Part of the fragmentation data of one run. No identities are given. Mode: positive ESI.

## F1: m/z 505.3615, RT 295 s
83.0903	6
95.0849	6
97.0706	5
107.0834	5
111.1144	24
135.1168	37
153.1282	100
154.1326	6
155.1392	4
171.1376	62
172.1458	7
174.1376	6
207.0242	5
236.1653	4
286.2006	5
323.0850	4
483.3113	5

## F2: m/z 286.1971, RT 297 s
146.0627	7
147.0673	8
174.0573	2
175.0654	47
176.0691	6
184.0758	2
186.0577	100
187.0618	5
188.0710	17
189.0797	5
200.0726	5
201.0820	4
202.0854	5

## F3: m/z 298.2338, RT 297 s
130.0656	4
156.0772	4
158.0614	5
159.0692	100
160.0735	7
168.0812	10
172.0770	64
173.0847	13
177.0427	6
183.0632	7
184.0771	96
185.0850	66
186.0923	30
196.0802	6
198.0936	13
210.0927	9
211.0918	7
296.2005	17

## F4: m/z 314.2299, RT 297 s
146.0596	11
147.0683	8
158.0610	14
159.0702	53
162.0562	17
172.0763	29
174.0572	23
175.0646	100
176.0653	14
183.0703	8
184.0759	18
185.0825	10
188.0721	39
189.0766	16
198.0930	28
202.0890	11
216.0995	8
312.2307	37

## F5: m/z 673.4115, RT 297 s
71.0528	11
169.0413	13
211.1353	18
315.1032	100
316.1125	14
329.1341	14
333.1197	22
357.1873	29
381.2581	87
382.2639	40
383.2590	13
409.1084	11
427.1982	13
503.2525	39
504.2376	32
527.3142	77
528.3089	12
621.0752	11

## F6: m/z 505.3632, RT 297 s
69.0684	6
93.0743	6
97.0651	6
98.0661	6
101.0678	4
107.0797	6
109.1019	7
111.1158	5
125.1302	4
129.0895	6
133.1546	5
135.1210	37
153.1289	100
154.1311	10
171.1389	60
173.1463	3
178.1129	6
291.2363	5

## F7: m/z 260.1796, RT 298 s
104.0498	20
130.0689	29
133.0590	15
146.0590	44
147.0668	31
148.0842	10
162.0578	12
172.0661	10
175.0656	100
176.0617	14
186.0595	17
188.0696	35
189.0798	12
198.0982	10
200.0677	13
202.0967	15
258.1545	11

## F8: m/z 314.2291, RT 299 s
146.0623	26
158.0617	12
159.0681	40
160.0758	8
162.0567	12
172.0790	17
174.0565	28
175.0641	100
176.0704	18
184.0773	20
185.0847	10
186.0642	8
188.0740	56
189.0774	13
198.0946	17
202.0897	9
212.1069	10
312.2286	34

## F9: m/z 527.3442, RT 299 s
169.0466	9
172.1583	10
187.0539	17
211.1303	53
261.1744	7
294.8701	7
298.2068	9
299.2202	9
300.2354	7
305.1256	10
332.9896	9
357.1913	54
358.1888	13
366.2306	8
381.2611	100
382.2620	34
387.1599	8
525.3077	12

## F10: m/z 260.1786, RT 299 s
119.0809	9
146.0633	20
147.0700	9
148.0790	10
162.0661	9
174.0619	12
175.0620	100
176.0718	11
184.0828	7
186.0531	22
188.0735	8
189.0806	11
200.1079	11
258.1406	10

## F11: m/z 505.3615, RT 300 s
93.0712	14
95.0806	9
99.0787	5
105.0535	5
107.0902	11
109.1028	4
111.1127	9
112.1192	4
115.0673	7
129.0896	5
133.0959	5
135.1172	31
153.1280	100
171.1405	72
172.1485	11
189.1502	4
277.1616	4
377.1546	5

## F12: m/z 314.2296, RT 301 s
146.0621	21
147.0719	11
159.0692	61
160.0752	13
162.0571	19
172.0775	39
173.0820	6
174.0575	11
175.0627	100
176.0703	9
184.0753	20
185.0835	8
188.0722	54
189.0745	16
198.0916	23
200.0756	6
202.0886	9
312.2304	61

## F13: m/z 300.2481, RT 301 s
159.0697	58
160.0764	9
172.0767	28
173.0827	6
184.0775	23
185.0835	15
186.0890	10
198.0881	3
298.2189	100

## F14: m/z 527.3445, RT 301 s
131.1616	8
161.1341	7
169.0446	24
187.0580	14
191.0218	7
208.0984	8
211.1332	100
212.1336	17
259.9704	7
316.2246	7
357.1889	87
358.1911	16
381.2585	77
382.2708	11
385.2181	7
439.7250	9
485.2746	8
510.3155	7

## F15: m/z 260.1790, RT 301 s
84.0808	13
146.0591	12
147.0699	29
159.0640	8
170.0654	11
175.0635	100
176.0773	13
186.0540	24
188.0745	35
203.0903	10
211.1066	11
214.1271	10
234.1516	13
258.1797	13

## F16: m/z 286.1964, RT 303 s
146.0600	21
147.0672	16
159.0614	4
160.0483	3
162.0604	3
174.0559	9
175.0646	55
184.0735	4
186.0565	100
187.0599	10
188.0709	21
189.0821	9
190.0836	2
198.0931	3
200.0722	6
201.0772	7
202.0840	9
203.0910	2

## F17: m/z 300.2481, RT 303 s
159.0697	36
160.0748	6
168.0813	5
172.0768	22
173.0823	5
183.0690	3
184.0782	32
185.0846	21
186.0876	7
198.0923	5
200.1074	2
298.2194	100

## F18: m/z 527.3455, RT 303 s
169.0485	14
192.0626	7
211.1319	50
212.1350	13
253.1405	7
287.1067	9
298.2063	7
307.0320	8
329.1569	7
332.1522	8
355.2023	7
357.1880	100
358.1877	11
381.2618	93
381.4118	7
382.2467	32
409.1684	8
525.3119	7

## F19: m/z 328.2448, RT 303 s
146.1745	6
158.0582	8
159.0695	31
160.0773	15
171.0726	6
172.0777	34
173.0862	12
175.0605	9
176.0657	12
184.0887	7
198.0892	11
200.1003	6
201.1239	6
202.0927	11
254.1350	6
310.2120	16
325.2299	7
326.2440	100

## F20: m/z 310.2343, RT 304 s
100.0770	7
154.0691	6
159.0689	100
160.0788	17
172.0777	78
173.0812	22
174.0532	6
175.0581	12
183.0670	10
184.0731	28
186.0929	26
188.0772	20
198.0938	13
200.0947	8
214.1177	8
226.1116	7
241.1077	6
296.2065	6

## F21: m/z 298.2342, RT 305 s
158.0626	4
159.0696	100
160.0731	8
168.0825	15
172.0776	61
173.0866	14
184.0782	94
185.0854	61
186.0917	28
187.0896	4
198.0933	13
212.1081	3
214.1264	3
228.1365	2

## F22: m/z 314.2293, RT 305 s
130.0704	10
146.0613	19
158.0591	11
159.0699	100
160.0749	23
162.0565	35
172.0771	32
174.0575	20
175.0649	89
176.0638	12
183.0686	10
184.0757	16
185.0830	11
186.0876	11
188.0732	54
189.0741	11
198.0911	44
312.2245	26

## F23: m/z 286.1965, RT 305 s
146.0639	7
147.0688	9
162.0579	3
172.0913	4
174.0526	4
175.0646	52
176.0699	6
186.0577	100
187.0645	6
188.0738	26
189.0759	7
192.0804	2
198.0894	3
200.0754	5
201.0806	4
202.0885	11
203.0904	3
241.1772	3

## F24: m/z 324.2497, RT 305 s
97.0966	17
109.1028	15
128.0561	14
159.0694	39
160.0784	35
168.0847	17
170.0904	12
172.0781	100
173.0926	13
183.0706	26
184.0777	67
185.0800	52
186.0887	17
190.0341	14
198.0927	65
199.1013	33
242.1582	13
266.1525	12

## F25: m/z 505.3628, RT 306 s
81.0693	3
83.0861	4
85.0349	2
93.0691	11
95.0848	7
97.0674	3
107.0875	7
109.1012	4
111.0859	5
115.0810	3
126.1018	2
135.1158	31
136.1203	3
153.1287	100
154.1324	6
171.1393	47
172.1434	2
189.1464	2

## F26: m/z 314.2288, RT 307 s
130.0690	10
146.0641	16
147.0690	20
159.0708	100
162.0557	27
172.0784	26
174.0612	14
175.0634	82
176.0670	13
183.0723	13
184.0752	35
185.0882	17
186.0802	12
188.0700	40
198.0913	40
199.0921	15
212.1009	14
312.2064	20

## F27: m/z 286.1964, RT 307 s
130.0690	5
132.0408	6
146.0605	14
147.0694	9
160.0761	4
172.0829	4
174.0558	13
175.0643	94
176.0660	6
186.0559	100
187.0584	17
188.0731	35
189.0759	5
200.0709	6
201.0797	10
203.0953	4
210.0893	3
216.1091	3

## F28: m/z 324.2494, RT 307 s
159.0689	78
160.0747	13
172.0759	100
173.0832	28
177.0429	12
182.0991	10
183.0701	19
184.0759	50
185.0853	41
186.0891	21
190.0277	11
198.0926	56
199.0996	16
200.1059	11
211.0939	9
212.0988	12
213.1118	10
214.1272	8

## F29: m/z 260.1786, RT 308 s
146.0591	14
147.0738	13
155.0677	10
162.0579	16
175.0683	100
176.0750	19
184.0827	10
186.0597	55
187.0608	10
188.0675	28
189.0800	26
200.0949	16
234.1420	11
258.1176	9

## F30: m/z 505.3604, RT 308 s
85.0303	3
95.0857	6
97.0652	9
107.0883	5
109.1042	6
135.1172	26
153.1287	100
154.1290	9
171.1396	45
172.1441	7
189.1501	2
281.1978	2

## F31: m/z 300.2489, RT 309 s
146.0637	3
159.0691	100
160.0746	17
172.0757	79
173.0805	13
174.0939	5
175.0639	5
176.0773	2
177.0343	3
184.0770	14
185.0864	8
186.0897	9
187.0888	2
188.0646	3
198.0893	5
214.1247	10
242.1532	4
298.2185	50

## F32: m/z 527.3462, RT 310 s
169.0483	9
184.1086	4
187.0567	9
211.1310	66
212.1332	8
229.1414	3
245.0330	3
253.1609	5
325.1272	3
357.1894	100
358.1914	11
359.1989	5
381.2598	71
382.2643	7
383.2759	6
501.7843	3
505.9191	3
507.3107	4

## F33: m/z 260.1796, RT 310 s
146.0630	8
147.0622	15
175.0641	100
176.0733	11
177.0852	8
186.0596	9
188.0733	21
189.0799	12

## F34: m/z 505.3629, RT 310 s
83.0808	2
93.0695	3
95.0848	4
97.0651	6
107.0884	9
111.1127	5
135.1160	18
136.1224	2
153.1296	100
154.1353	5
171.1406	36

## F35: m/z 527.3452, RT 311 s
140.1125	5
143.0017	7
169.0423	6
179.1402	4
187.0576	10
211.1312	58
212.1322	8
260.1656	6
329.1573	6
357.1894	90
358.1896	17
381.2636	100
382.2651	30
383.2646	4
409.1728	5
445.3159	4
515.5843	7
525.2243	4

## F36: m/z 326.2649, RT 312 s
158.0589	7
159.0686	30
160.0719	13
172.0757	100
173.0822	22
175.0638	7
183.0745	7
184.0805	25
185.0828	24
186.0923	10
187.0895	7
190.0363	7
198.0909	30
212.1115	6
216.0995	7
224.1085	7
225.1164	10
324.2353	97

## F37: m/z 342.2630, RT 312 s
158.0605	26
159.0698	100
162.0562	43
162.9678	13
172.0766	69
176.0699	31
183.0721	12
184.0758	35
186.2247	15
188.0957	15
196.0825	24
197.0814	12
210.0891	18
214.0850	14
266.1522	13
324.2352	23
325.2305	22
340.2290	68

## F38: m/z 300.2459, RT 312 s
147.0698	16
159.0675	94
172.0754	83
173.0792	18
173.9608	18
175.0677	15
184.0738	35
185.0847	15
186.0568	26
186.2160	14
188.0847	15
198.0982	21
199.0862	12
201.0787	18
202.0650	15
245.0927	15
285.1660	16
298.2163	100

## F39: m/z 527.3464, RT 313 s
127.0411	6
169.0486	11
187.0632	6
194.1264	6
211.1327	68
212.1338	8
245.0331	6
269.1033	5
291.2365	5
301.1451	9
317.1208	6
323.1307	5
331.1543	6
357.1897	92
358.1918	14
381.2617	100
382.2657	20
463.4947	8

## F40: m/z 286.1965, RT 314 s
146.0591	32
147.0696	6
158.0504	5
159.0657	11
172.0829	6
174.0600	20
175.0641	66
176.0743	11
184.1086	6
186.0578	100
187.0560	20
188.0757	35
192.0627	7
198.0894	13
200.0824	5
201.0733	9
202.0867	17
214.0899	10

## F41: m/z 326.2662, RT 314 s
146.0280	6
159.0681	8
160.0751	13
168.0785	6
172.0765	56
173.0813	10
174.0916	4
183.0714	8
184.0776	24
185.0834	13
186.0910	11
187.0963	5
196.0703	4
198.0945	22
199.0946	5
200.1106	5
212.1041	5
324.2340	100

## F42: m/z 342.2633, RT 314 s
159.0688	100
162.0562	31
172.0763	50
173.0877	15
175.0614	24
183.0723	31
184.0773	36
186.0616	20
198.0945	26
200.1107	23
228.1341	15
239.1227	19
243.1609	14
245.1428	15
268.1631	19
294.1917	17
324.2350	30
340.2278	45

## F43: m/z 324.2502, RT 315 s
159.0700	52
160.0740	11
168.0851	4
172.0769	100
173.0872	14
183.0706	12
184.0790	26
185.0871	12
186.0908	10
198.0941	37
199.1000	9
200.1015	5
210.0956	6
212.1087	8
214.1259	5
224.1110	8
225.1161	7
226.1236	4

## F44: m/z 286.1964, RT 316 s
93.0575	6
146.0585	13
147.0703	7
148.0381	6
153.1217	5
162.0537	6
174.0538	27
175.0631	67
176.0661	9
186.0581	100
187.0573	7
188.0730	27
189.0746	8
200.0724	12
201.0830	13
202.0856	21
214.0904	9
216.1096	5

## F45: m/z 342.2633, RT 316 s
159.0688	75
160.0764	37
162.0572	45
172.0768	100
176.0778	22
184.0745	44
185.0826	22
186.0903	55
187.0908	36
197.0813	20
198.0950	60
198.8621	26
200.1067	25
216.1096	22
238.1288	29
252.1408	35
324.2337	36
340.2234	90

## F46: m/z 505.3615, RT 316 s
95.0843	4
97.0651	4
107.0886	5
109.1027	3
111.1165	3
135.1184	32
153.1293	100
154.1334	9
171.1399	52
172.1440	6

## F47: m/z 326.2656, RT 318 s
146.0306	3
159.0698	34
160.0794	9
172.0777	100
173.0823	16
183.0665	11
184.0771	10
185.0903	11
186.0920	17
196.0767	3
198.0936	32
199.0961	7
200.1061	6
210.0898	5
212.1117	5
226.1272	3
256.1693	3
324.2336	83

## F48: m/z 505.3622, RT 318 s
73.0330	2
93.0707	3
95.0864	4
97.0678	7
107.0851	6
109.1031	6
111.0860	5
135.1196	28
153.1297	100
154.1316	9
171.1419	36
172.1449	3

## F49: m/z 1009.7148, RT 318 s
111.0446	5
129.0558	2
135.1166	7
153.1294	56
154.1332	3
171.1393	100
172.1432	10
189.1497	32
190.1543	5
239.0964	4
240.1028	3
257.1000	5
275.1097	4
293.1244	8
341.2732	14
342.2713	3
359.2808	14
360.2870	3

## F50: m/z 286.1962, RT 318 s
144.0483	5
146.0614	27
147.0697	24
156.0698	5
159.0781	5
160.0666	6
162.0583	6
175.0648	93
176.0694	12
186.0585	100
187.0536	10
188.0724	40
189.0738	9
200.0703	12
202.0883	14
211.0981	8
214.0812	8
252.1992	5

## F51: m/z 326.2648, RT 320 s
148.0534	11
159.0699	71
160.0682	16
163.0576	9
172.0765	100
173.0854	23
175.0717	8
184.0768	26
186.0562	13
193.0624	9
198.0892	11
199.0948	9
200.1100	16
214.1181	8
216.1281	10
229.1464	10
238.1224	11
324.2350	55

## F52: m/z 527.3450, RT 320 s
209.0837	9
211.1311	47
212.1269	11
239.0934	10
242.1584	11
244.1661	18
246.1321	13
270.1921	13
275.0013	10
357.1941	73
358.1942	9
381.2627	100
382.2660	27
384.1811	11
413.2321	8
453.2336	10
509.3233	9

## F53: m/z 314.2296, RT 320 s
120.0462	15
142.0706	18
145.0520	11
146.0612	55
147.0701	34
159.0682	18
162.0581	23
170.0957	25
174.0536	19
175.0609	100
186.0596	47
188.0700	41
189.1415	12
198.0965	22
202.0977	11
296.2071	14
296.3278	15
312.2261	22

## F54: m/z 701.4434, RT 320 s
147.0652	16
169.0346	15
179.0161	15
187.0785	13
211.1262	23
239.0934	14
315.1046	100
316.1054	21
317.1108	15
333.1232	42
357.1921	30
385.1977	14
409.2988	84
410.3008	33
437.1899	12
503.2544	33
555.3565	35
572.3227	12

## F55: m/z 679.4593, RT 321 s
111.0488	7
129.0535	11
135.1198	16
139.1112	7
153.0554	8
153.1304	100
163.1509	41
171.1373	46
181.1614	65
182.1652	15
189.1454	8
199.1710	49
200.1694	12
239.0907	14
257.1034	9
258.1140	7
275.1191	9
293.1272	10

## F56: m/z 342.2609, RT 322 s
158.0732	12
159.0684	100
160.0737	23
162.0568	39
172.0770	100
175.0627	55
183.0733	23
186.0857	18
187.1044	37
188.0710	27
198.0925	13
199.1016	23
200.1039	31
216.1090	14
225.1116	14
244.1259	20
324.2302	43
325.2537	14

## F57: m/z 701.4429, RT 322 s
123.0429	14
153.1292	18
189.0098	18
211.1330	58
215.0889	12
239.1585	20
315.1092	100
316.1053	15
317.0980	18
333.1236	18
342.1587	13
385.2090	15
409.2956	85
410.2901	30
503.2471	17
531.2723	17
555.3585	40
556.3695	17

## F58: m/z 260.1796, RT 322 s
98.0661	14
104.0498	19
116.0539	18
118.0675	16
146.0591	10
147.0700	33
172.0829	13
175.0645	100
176.0720	21
186.0564	15
188.0771	18
200.0678	16
258.1709	11

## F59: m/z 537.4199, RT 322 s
107.0751	55
137.1185	52
149.1332	60
153.1292	100
154.1404	52
172.1498	57
182.1678	52
185.1565	78
189.1676	70
199.1763	55
272.1755	80
300.0670	75
308.1165	52
311.2572	75
363.2134	50
364.1718	65
395.2839	75
412.2473	75

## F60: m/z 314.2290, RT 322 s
146.0555	18
158.0607	29
162.0544	32
168.0847	17
174.0618	18
175.0625	100
176.0652	32
185.0871	18
186.0588	55
188.0742	65
189.0823	48
190.0804	27
194.0908	21
197.0859	17
217.1095	24
240.1488	25
260.0527	21
312.2244	55

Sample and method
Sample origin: Pseudomonas aeruginosa
Instrument: microTOF LC
Preparation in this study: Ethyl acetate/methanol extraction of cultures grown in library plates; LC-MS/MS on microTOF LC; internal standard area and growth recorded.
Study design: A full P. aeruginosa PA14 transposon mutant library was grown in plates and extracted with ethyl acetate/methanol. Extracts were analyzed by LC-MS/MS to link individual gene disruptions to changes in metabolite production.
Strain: PA14
Genotype: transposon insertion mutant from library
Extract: ethyl acetate/methanol
Title: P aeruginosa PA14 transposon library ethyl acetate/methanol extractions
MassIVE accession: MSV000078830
